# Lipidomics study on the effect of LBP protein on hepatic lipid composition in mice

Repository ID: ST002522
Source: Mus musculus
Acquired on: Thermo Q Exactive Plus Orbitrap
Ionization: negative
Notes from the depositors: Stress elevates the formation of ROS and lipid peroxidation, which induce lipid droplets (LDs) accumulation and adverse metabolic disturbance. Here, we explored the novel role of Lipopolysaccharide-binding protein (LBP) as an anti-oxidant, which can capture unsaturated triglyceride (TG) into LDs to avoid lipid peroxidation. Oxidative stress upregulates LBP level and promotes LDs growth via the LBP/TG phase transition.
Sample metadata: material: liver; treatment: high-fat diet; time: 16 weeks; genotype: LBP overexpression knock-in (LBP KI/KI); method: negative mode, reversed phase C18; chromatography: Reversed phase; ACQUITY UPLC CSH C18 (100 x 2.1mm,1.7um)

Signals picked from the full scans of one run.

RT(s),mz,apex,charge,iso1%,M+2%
95,482.9411,5.7e4,-,-,-
95,557.2846,5.5e4,-,-,-
95,232.9736,4.8e4,-,-,-
95,277.0526,4.8e4,-,-,-
95,539.1349,4.7e4,-,-,-
95,223.1321,4.6e4,-,-,-
95,456.1022,4.4e4,-,-,-
95,324.2524,4.4e4,-,-,-
95,328.0559,3.9e4,-,-,-
96,512.2957,1.3e5,-,-,-
96,462.8762,5.5e4,-,-,-
96,590.8638,5.0e4,-,-,-
96,456.8593,4.2e4,-,-,-
96,357.0866,3.9e4,-,-,-
97,632.3531,2.4e5,1,46,-
97,528.3056,1.6e5,-,-,-
97,578.2990,1.4e5,1,49,33
97,275.0180,9.4e4,-,-,-
97,808.2618,6.4e4,-,-,-
97,802.2431,6.2e4,-,-,-
97,640.2894,5.9e4,-,-,-
97,316.0341,5.4e4,-,-,-
97,231.9658,4.4e4,-,-,-
99,592.2625,1.8e5,1,36,-
99,740.2753,1.6e5,1,53,-
99,608.2362,1.2e5,-,-,-
99,533.2851,1.0e5,-,-,-
99,606.2991,9.7e4,-,-,-
99,226.9945,8.0e4,-,-,-
99,307.1893,7.3e4,-,-,-
99,208.9517,7.0e4,-,-,-
99,700.3392,6.7e4,-,-,-
99,303.2308,6.1e4,-,-,-
99,716.3115,5.6e4,-,-,-
99,319.2257,5.6e4,-,-,-
99,205.0499,4.4e4,-,-,-
100,648.2883,2.0e5,1,37,-
100,633.3184,1.4e5,-,-,-
100,718.2834,1.3e5,-,-,-
100,652.2234,8.8e4,-,-,-
